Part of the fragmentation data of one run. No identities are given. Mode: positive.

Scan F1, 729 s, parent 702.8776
strong (>30%): 226.9532
medium (5-30%): 136.1163 158.9637 163.1187 182.1032 194.0874 251.1454 294.9373 326.0544 356.1410 362.9235 411.0330 430.9069 433.1568 520.5986 546.4420 611.4197 635.7520 699.4014 699.4653 699.6105 700.6003

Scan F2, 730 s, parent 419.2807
strong (>30%): 419.2756
medium (5-30%): 112.0459 150.0757 156.0814 159.0342 179.1049 191.0742 195.1064 205.0832 213.1066 216.9239 287.2278 331.2175 332.2361 357.2047 373.2589 407.2287 416.2385 416.3157 417.2009 417.2404 417.2942

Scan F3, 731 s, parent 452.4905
strong (>30%): 119.0837 172.1210 172.1647 179.0641 179.9947 189.0839 190.0896 228.2313 229.2253 230.2479 240.2725 254.2858 256.2573 258.2729 303.1530 326.3548 366.4098 384.6749 390.3755 391.2962 395.2629 449.2596

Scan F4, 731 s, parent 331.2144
strong (>30%): 91.0544 108.0452 116.0517 119.0825 123.0813 130.1203 150.0920 155.1025 201.1593 225.1037 240.2756 241.1804 248.1568 252.7617 259.1522 263.1210 273.1421 275.1819 303.8707 304.3046 315.1520 329.1956

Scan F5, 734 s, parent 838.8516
strong (>30%): 226.9492 362.9233 430.9114 498.9000 835.6185 836.6168
medium (5-30%): 156.0679 158.9660 267.0838 273.0660 285.1317 294.9313 295.1184 311.1155 361.1139 363.9209 431.9357 463.3458 523.5923 545.4388 774.5751 834.6060

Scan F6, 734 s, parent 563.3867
strong (>30%): 226.9510
medium (5-30%): 114.0970 135.0008 158.9639 219.0951 235.0989 305.1379 311.1682 321.1617 346.1772 379.2675 389.1843 452.2147 472.3127 498.4306 501.2829 501.3586 516.3220 561.3376 561.3484 561.4927 561.5373

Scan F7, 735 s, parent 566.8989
strong (>30%): 226.9508
medium (5-30%): 116.0539 158.9658 168.1098 195.0500 207.1339 220.1535 227.9541 230.2601 235.1360 237.1024 282.3082 296.3306 391.2885 434.8882 499.3008 563.3736 564.3822 564.5032 565.2885 565.3295 565.3787

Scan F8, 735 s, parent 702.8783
strong (>30%): 226.9508 362.9254
medium (5-30%): 133.0840 158.9654 175.0862 243.9361 247.0889 267.1071 281.1837 294.9366 347.1377 351.0459 382.2275 430.9119 457.3598 551.3077 639.2971 699.6132 700.3992 700.4752 700.6057 700.9787

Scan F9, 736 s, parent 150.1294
strong (>30%): 51.9847 106.0663 119.0592 120.0827 121.0818 124.9644 132.0802 133.0781 134.0927 135.1040 150.1287
medium (5-30%): 137.1114

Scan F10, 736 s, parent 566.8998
strong (>30%): 226.9516
medium (5-30%): 158.9651 167.0799 193.0905 315.1747 532.8629 563.3693 564.3784 565.3124 565.3567 565.3789
weak (<5%): 109.1137 161.1344 209.9918 235.1308 263.1190 298.9930 362.9134 496.2809 506.5490 533.3504 564.5919

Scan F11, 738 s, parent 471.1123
strong (>30%): 118.0460 172.1152 174.1084 217.8273 254.2931 267.0915 270.9853 286.0349 337.1547 343.1452 381.1825 401.3374 403.0417 403.1976 403.2455 439.2957 468.3237 468.7574 468.8369 469.2378 469.2728 469.3265

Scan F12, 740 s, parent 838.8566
strong (>30%): 226.9500 362.9267 430.9123
medium (5-30%): 123.0872 125.1115 270.9890 278.1752 294.9391 321.2056 359.8605 375.2253 420.3853 428.2980 429.2500 430.9485 432.9195 498.9090 522.6028 523.5921 685.4532 834.6073 835.6221

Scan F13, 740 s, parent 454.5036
strong (>30%): 452.4801
medium (5-30%): 119.0101 134.9874 147.1299 221.8580 230.1336 231.1068 252.8730 254.2792 259.2104 270.1902 270.2785 285.0240 317.0954 322.1765 345.2865 375.8887 385.2262 392.2463 395.1647 439.3411 452.3094

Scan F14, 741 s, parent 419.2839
strong (>30%): 155.0782 164.1189 169.0483 192.1566 217.0847 220.8959 226.9566 245.1412 249.1116 293.1438 302.1913 303.1123 337.1547 351.1774 361.2288 362.1942 375.2566 399.2906 401.3105 402.3069 417.1926 417.2527

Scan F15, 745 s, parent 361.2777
strong (>30%): 78.9179 158.9658 186.1212 236.1018 293.1773 300.0257 301.1886 302.2465 315.1876 333.2483 346.2119 358.3936 359.1809 359.2141
medium (5-30%): 159.9639 193.0901 226.9518 277.1340 305.1548 306.1030 314.2066 316.2420

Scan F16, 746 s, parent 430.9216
strong (>30%): 158.9639 226.9524
medium (5-30%): 54.9346 90.9754 158.9971 161.0919 172.9242 174.9848 197.0830 209.1223 215.1050 216.1513 221.1129 231.0537 277.1487 291.1224 317.1716 361.1550 371.3245 385.1737 385.2245 429.3430

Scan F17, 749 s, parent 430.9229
strong (>30%): 158.9640
medium (5-30%): 121.9768 135.0035 178.1572 193.0843 214.1589 219.1006 226.9493 227.9557 249.1394 291.2353 311.3165 312.2759 317.1554 321.2339 333.1679 372.2086 373.2345 375.3253 403.2488 429.2638 429.3070

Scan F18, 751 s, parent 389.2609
strong (>30%): 389.2560
medium (5-30%): 109.1024 121.9642 124.0767 133.0227 147.1181 167.0672 205.1148 219.8565 235.1311 251.1173 255.0593 262.1517 263.1742 271.0851 296.2021 323.1574 331.2341 333.2032 342.7739 387.2251 387.2832

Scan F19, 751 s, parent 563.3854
strong (>30%): 158.9654 226.9525 561.4370 563.3773
medium (5-30%): 150.0661 165.1357 218.9279 227.9628 244.9612 265.0826 277.1431 279.1199 284.2943 304.2508 333.1695 361.1657 422.2417 465.1976 487.3217 495.2783 561.2644 561.3638

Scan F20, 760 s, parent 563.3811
strong (>30%): 226.9525 563.3750
medium (5-30%): 109.1056 134.0231 158.9653 225.0304 235.1342 273.0714 307.1531 319.2303 322.2172 347.1433 349.2788 389.3090 392.3190 446.2575 447.1746 481.2690 561.2812 561.3435 561.4420 561.8189

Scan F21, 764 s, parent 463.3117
strong (>30%): 123.0463 193.0847 221.1442 226.9533 277.1405 279.1354 291.2277 295.1517 303.2471 317.1804 347.1826 353.1714 378.1843 389.2681 393.2285 401.3024 407.2798 445.2430 460.3231 461.2710 461.3259 461.3552

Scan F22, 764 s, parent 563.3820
strong (>30%): 226.9537 563.3779
medium (5-30%): 139.1574 154.0709 158.9649 195.1030 258.2724 268.1396 301.2092 350.2004 355.2316 359.1360 376.1859 432.3275 447.3452 487.3109 515.3130 545.2640 560.4367 560.4728 561.3262 561.3757

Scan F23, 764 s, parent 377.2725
strong (>30%): 90.9862 107.9730 113.0591 125.0202 135.0059 139.0715 148.9801 178.1760 220.1626 241.0417 280.1205 285.1562 291.1190 305.1494 316.1958 317.1273 317.2134 333.1972 335.2129 345.1867 357.2413 375.2375

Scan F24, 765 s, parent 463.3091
strong (>30%): 97.0666 123.0447 123.0983 191.0241 191.1039 215.1388 223.1257 233.1125 236.0986 237.1138 244.1293 249.1396 263.1765 305.1390 329.2042 335.1653 363.3501 401.2992 407.3642 460.3508 461.2801 461.3365

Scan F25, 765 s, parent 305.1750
strong (>30%): 122.0626 124.0807 136.0486 162.9886 164.9893 179.0591 191.0654 200.0800 201.0835 210.1268 238.1551 262.1185 286.1721
medium (5-30%): 162.0726

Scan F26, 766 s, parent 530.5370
strong (>30%): 146.9972 158.9623 174.0032 184.0686 216.9214 221.1147 226.9489 229.0029 286.9775 288.9566 303.2299 333.2300 376.3289 387.2995 429.3574 447.3622 451.8948 463.2448 469.3562 471.3504 471.4073 528.4008

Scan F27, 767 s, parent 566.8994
strong (>30%): 158.9640 226.9530
medium (5-30%): 88.9512 99.0859 137.0953 159.9790 208.9428 219.1628 226.9851 227.9551 256.2773 267.0881 279.1588 397.2051 477.2192 501.4764 563.3787 564.3752 564.6508 565.2747 565.3582 565.3862

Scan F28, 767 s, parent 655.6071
strong (>30%): 151.1231 243.9365 265.1400 345.2090 356.2678 375.2486 550.6219 600.6001 620.4028 653.4161 653.5782
medium (5-30%): 109.0969 181.0889 197.1154 333.2046 365.1544 389.2839 454.2757 527.4771 555.4193 577.3392 651.9307

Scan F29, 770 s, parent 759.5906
strong (>30%): 116.0796 158.9644 226.9516 251.1014 290.2294 362.9224 573.4136 703.4306 756.6051 756.6766 757.6343 757.6730
medium (5-30%): 297.0990 342.2120 349.1204 369.0202 420.8800 446.8898 522.5918 627.4706 757.4956 757.5370

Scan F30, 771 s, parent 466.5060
strong (>30%): 228.2310 242.2474 256.2661 463.3018 464.3079
medium (5-30%): 108.8494 121.1034 191.1833 205.0802 222.1928 243.2476 251.1948 261.0686 263.0920 296.3306 379.1945 395.2076 395.2472 396.1895 405.2252 411.2410 433.2532

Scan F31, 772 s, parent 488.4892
strong (>30%): 107.0898 123.0873 137.0487 158.9623 191.0682 217.0289 258.1127 259.1305 273.1526 280.8774 352.1364 353.1717 375.1865 376.2904 402.0034 429.2379 431.3311 448.5334 454.2928 471.3376 486.4110 488.4822

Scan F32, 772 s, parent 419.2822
strong (>30%): 155.0607 156.0686 193.0939 203.1010 227.1244 229.1204 233.1143 261.1754 263.1569 271.0777 281.0976 286.1723 293.1413 313.1527 329.2204 351.1585 359.2192 401.2934 416.2914 417.2530 417.2687 417.2947

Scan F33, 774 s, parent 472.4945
strong (>30%): 116.0527 172.1143 173.1118 335.1564 387.2331 427.1870 428.1460
medium (5-30%): 123.0807 200.9539 208.0950 275.1695 286.0377 318.7849 331.1987 337.1290 337.1619 385.2031 395.1809 405.2367 451.2733 470.3314 470.5257

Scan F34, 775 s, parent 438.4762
strong (>30%): 107.9709 129.0579 138.1354 163.0774 181.0807 186.1821 214.2172 224.1256 228.2323 242.1491 293.1872 301.1054 302.1908 311.1515 321.1448 368.2259 371.1576 377.2286 381.2362 435.2580 435.7314 436.2592

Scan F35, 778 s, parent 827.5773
strong (>30%): 759.5739 760.5783
medium (5-30%): 162.1090 273.1672 307.0699 317.1327 323.1945 352.8977 362.9296 420.8884 422.9298 430.9250 488.9980 547.3605 651.8732 711.8172 713.4908 759.4826 761.5898 805.4980 825.2057 825.5589

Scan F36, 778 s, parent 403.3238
strong (>30%): 111.0425 135.0044 165.0491 191.0674 193.0773 195.1125 196.9880 209.0820 251.0863 251.1209 275.1610 277.1395 284.2713 291.1547 318.2182 331.2138 332.2153 343.1758 343.2502 401.1819 401.2237 401.2883

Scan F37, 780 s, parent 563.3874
strong (>30%): 226.9515
medium (5-30%): 123.1140 158.9646 223.0965 250.1212 256.2714 261.1468 276.2307 293.1404 310.1351 391.1837 403.2500 436.5099 445.2397 461.2858 493.2773 497.3320 516.8179 561.3327 561.3716 561.7801 561.8508

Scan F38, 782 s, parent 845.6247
strong (>30%): 153.0968 158.9663 226.9522 242.9245 279.0952 311.1030 330.1323 348.1459 354.8963 409.2249 522.5959 524.6018 760.5918 841.7370
medium (5-30%): 151.8484 163.0701 338.1689 349.1545 490.9255 546.8042 622.3632 694.8447

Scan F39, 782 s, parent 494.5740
strong (>30%): 158.9635 217.1171 226.9522 381.8008 429.1434 429.1888 455.1249 491.2931 491.3432 492.2836
medium (5-30%): 172.1130 188.9012 294.9182 321.2418 352.8840 375.2066 393.1975 426.1389 431.2115 478.5032 479.5399 491.2717

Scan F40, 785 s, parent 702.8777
strong (>30%): 226.9515
medium (5-30%): 137.9827 158.9628 196.1110 209.0567 227.9514 239.0963 294.9388 296.9931 333.2341 343.2634 345.2057 362.9273 363.9277 417.3595 429.3373 430.9124 615.5302 631.4327 699.6266 699.9685 700.6357

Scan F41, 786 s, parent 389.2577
strong (>30%): 122.1046 124.0498 125.1006 165.0893 175.0762 178.9901 188.9833 217.0790 247.1147 279.1591 295.1849 297.1612 298.8035 321.1776 329.1451 331.1920 331.2207 332.2938 345.2427 372.2325 387.2330 387.3940

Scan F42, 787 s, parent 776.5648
strong (>30%): 226.9540 362.9232 522.6115
medium (5-30%): 242.9279 294.9434 302.2174 352.8954 365.1646 369.1039 404.8683 437.2900 483.2545 503.4115 503.7465 505.8930 507.1562 556.8640 594.8333 607.3640 742.9225 773.5874 774.5922

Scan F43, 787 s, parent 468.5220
strong (>30%): 116.0531 450.5041 468.5174
medium (5-30%): 123.0373 139.0795 158.9672 159.1127 178.1002 183.0670 195.1017 233.1341 237.1050 240.2643 269.3063 291.1279 330.1802 385.1626 424.4995 425.2708 466.2514 466.2948 466.6511

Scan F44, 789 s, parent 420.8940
strong (>30%): 158.9622 216.9212 419.2095 419.2743
medium (5-30%): 146.9880 148.9393 194.9592 197.9805 218.9274 218.9342 219.1693 226.9532 227.1221 287.0593 289.2114 329.1924 337.2030 353.2138 353.6853 370.8636 401.2905 418.2676

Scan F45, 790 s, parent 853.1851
strong (>30%): 226.9517 242.9254 362.9282 378.9017 446.8824 447.9079 514.8572
medium (5-30%): 158.9766 268.9652 286.9980 294.9285 329.1809 378.9477 417.1521 430.9139 496.3513 496.5907 514.8844 538.6022 582.8478 771.8596 781.6666

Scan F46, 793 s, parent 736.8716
strong (>30%): 158.9634 181.0516 226.9515 227.1396 242.9328 253.0692 254.0740 294.9425 337.2206 351.1775 362.9326 364.9343 365.1054 395.2366 430.9083 441.1208 446.9014 465.1363 496.3246 566.6016 700.7015 702.8585

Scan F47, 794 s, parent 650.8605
strong (>30%): 107.9504 137.1304 226.9518 242.9237 251.2397 277.1376 287.0149 288.9130 319.2223 321.1597 325.8743 350.9007 354.3698 397.1499 403.2416 407.3084 417.1845 478.3682 522.8983 548.8212 566.7674 627.3432

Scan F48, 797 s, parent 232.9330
strong (>30%): 140.9170 158.9276
medium (5-30%): 96.9297 111.9154 114.9188 123.8662 130.9371 132.9102 136.1164 140.9418 149.8954 151.8609 156.9953 172.9342 176.9348 186.1814 188.8605 193.9351 196.0389 197.8820 200.8867 210.8957

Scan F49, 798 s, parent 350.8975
strong (>30%): 170.0567 181.0840 205.1089 214.9182 248.9056 276.9326 284.9353 297.8929 299.9023 307.0306 349.1601
medium (5-30%): 167.0722 174.9158 177.0942 220.9436 233.1179 238.8966 239.9313 256.8948 269.0831 302.8773 316.8341

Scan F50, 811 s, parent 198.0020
strong (>30%): 71.9281 95.9562 120.9503 122.9506 134.9483 136.9184 138.9547 139.9592 140.9581 150.9496 156.9756 158.9713 174.9802 175.1052
medium (5-30%): 142.1776 174.9209 186.9314

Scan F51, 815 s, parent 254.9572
strong (>30%): 97.9906 116.9307 119.0885 131.9754 161.9513 167.9143 175.0051 175.0683 178.8570 178.9369 183.9119 193.9070 198.9282 200.9290 205.9361 208.9315 210.9849 216.9236 234.9469
medium (5-30%): 165.9061 177.9080 179.0061

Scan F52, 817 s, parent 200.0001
strong (>30%): 97.9391 120.9499 130.9665 138.9607 156.9643 158.9660
medium (5-30%): 96.9431 103.9535 105.9435 111.0429 114.9439 114.9824 116.9821 118.9471 128.9653 134.9388 140.9594 150.9567 162.9301 176.9718 180.8719 192.9823

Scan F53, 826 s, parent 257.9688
strong (>30%): 128.9497 136.9230 136.9789 140.9132 144.9127 153.9525 154.8849 154.9334 163.0295 171.1014 174.8919 178.9155 196.9173 198.9270 200.9286 216.9441 234.9443
medium (5-30%): 156.9252 190.9446 218.9391 231.1193

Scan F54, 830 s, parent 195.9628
strong (>30%): 98.0615 103.0547 104.9076 111.9721 116.0629 120.9566 125.9859 134.9137 134.9900 135.9235 138.9537 152.9295 153.0033 153.0329 156.9686 169.0746 170.9167 174.9703 175.9675
medium (5-30%): 184.1337

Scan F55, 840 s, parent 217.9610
strong (>30%): 135.0293 156.9626 158.9261 172.9444 175.0262 175.1157 176.9377 194.9421
medium (5-30%): 85.9918 116.9286 157.9241 192.7779

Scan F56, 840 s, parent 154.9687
strong (>30%): 96.9511 97.9630 106.9931 122.9748 125.0827 138.8582
medium (5-30%): 134.9437 137.0255

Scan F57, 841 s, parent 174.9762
strong (>30%): 106.9970 138.9582 154.9621 156.9704 158.9641
medium (5-30%): 116.9328 120.9527 140.9511 159.1247 161.1219

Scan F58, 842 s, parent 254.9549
strong (>30%): 119.0862 134.9530 149.9149 159.9518 165.8962 168.9194 168.9849 170.9483 173.9357 184.9163 192.9512 198.9192 198.9436 199.9313 200.9520 216.9491 234.9540 237.9478 252.9475
medium (5-30%): 152.0007 200.9181 216.9245

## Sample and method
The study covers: Acropora, Porites
Mass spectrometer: maXis
Study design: Coral holobionts on remote reef islands were sampled along transects across the interface with competing algae or other corals. Samples A to E run from coral, through the interaction zone, into the competitor. The study tests how self versus non-self interactions change the coral metabolome.
Setting: Flint island
Material: coral or algae tissue disc
Method: maXis qTOF positive mode
Extract: 70% methanol
Transect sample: D
Study: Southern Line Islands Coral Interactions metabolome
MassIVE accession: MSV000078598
